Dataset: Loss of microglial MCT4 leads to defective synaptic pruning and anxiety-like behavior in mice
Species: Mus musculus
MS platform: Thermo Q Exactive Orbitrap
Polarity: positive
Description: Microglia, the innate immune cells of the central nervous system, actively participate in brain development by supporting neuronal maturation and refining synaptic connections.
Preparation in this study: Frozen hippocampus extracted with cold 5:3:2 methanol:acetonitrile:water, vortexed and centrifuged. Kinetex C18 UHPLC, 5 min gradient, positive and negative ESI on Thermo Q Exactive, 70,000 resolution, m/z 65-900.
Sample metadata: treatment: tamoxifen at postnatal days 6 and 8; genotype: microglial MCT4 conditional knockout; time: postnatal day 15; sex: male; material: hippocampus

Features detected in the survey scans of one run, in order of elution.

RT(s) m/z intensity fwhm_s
39 501.065 4.6e5 1
39 642.085 3.9e5 1
39 112.007 3.8e5 2
39 131.047 3.4e5 1
39 125.000 3.3e5 2
39 325.092 3.2e5 2
39 245.080 3.1e5 2
39 246.022 3.1e5 3
39 288.983 2.4e5 3
39 360.004 2.2e5 3
40 74.024 7.0e5 2
40 304.956 6.6e5 3
40 376.051 5.8e5 2
40 80.050 5.7e5 2
40 149.058 5.5e5 2
40 171.077 5.3e5 3
40 345.983 5.2e5 3
40 165.509 5.0e5 3
40 539.109 4.9e5 2
40 664.035 4.6e5 1
40 309.088 3.7e5 2
40 229.085 2.9e5 2
40 533.075 2.9e5 2
40 545.086 2.8e5 2
40 559.117 2.6e5 2
40 434.103 2.3e5 2
40 243.074 2.0e5 7
40 344.033 1.5e5 3
40 191.103 6.8e5 2
40 289.079 6.7e5 2
40 157.061 6.5e5 2
40 204.995 6.2e5 3
40 279.048 5.9e5 2
40 420.072 5.4e5 2
40 276.119 5.3e5 1
40 555.026 4.4e5 2
40 253.032 4.2e5 2
40 295.057 3.9e5 2
40 445.975 2.7e5 2
40 414.094 2.4e5 2
40 127.019 2.4e5 3
40 320.960 2.3e5 3
40 447.067 2.3e5 2
40 214.051 2.2e5 2
40 408.060 2.0e5 2
40 280.995 1.4e5 3
40 315.143 7.0e5 1
40 122.027 6.7e5 2
40 144.028 4.9e5 3
40 173.495 4.8e5 3
40 449.074 4.2e5 1
40 158.962 3.3e5 3
40 452.009 3.2e5 2
40 205.068 2.0e5 2
40 218.973 1.9e5 3
41 326.994 4.4e5 2
41 457.166 4.3e5 2
41 110.522 3.8e5 3
41 121.012 3.5e5 3
41 237.956 2.8e5 3
41 167.049 2.2e5 4
41 311.022 2.2e5 2
41 346.041 1.9e5 1
41 112.896 1.3e5 3
41 312.979 1.3e5 2
41 332.095 7.1e5 2
41 140.507 6.1e5 3
41 261.994 5.4e5 3
41 283.045 4.4e5 3
41 256.944 1.8e5 2
41 386.026 6.9e5 1
41 274.092 4.1e5 3
42 325.043 7.1e5 7
42 97.076 3.6e5 1
42 231.098 3.1e5 2
42 174.088 2.4e5 2
42 281.529 1.3e5 11
42 138.043 7.1e5 1
42 104.053 6.9e5 1
42 433.106 6.7e5 2
42 217.130 6.5e5 2
42 195.521 5.8e5 3
42 196.013 5.6e5 1
42 95.013 5.5e5 1
42 153.041 5.4e5 2
42 231.171 5.4e5 2
42 400.158 5.2e5 2
42 85.028 5.1e5 2
42 307.083 5.1e5 2
42 137.516 5.0e5 3
42 305.098 4.8e5 2
42 261.539 4.4e5 1
42 233.113 4.3e5 2
42 242.087 4.3e5 3
42 224.128 4.2e5 2
42 245.077 4.1e5 2
42 282.120 4.1e5 2
42 148.097 4.0e5 1
42 655.155 3.8e5 1
42 245.161 3.8e5 1
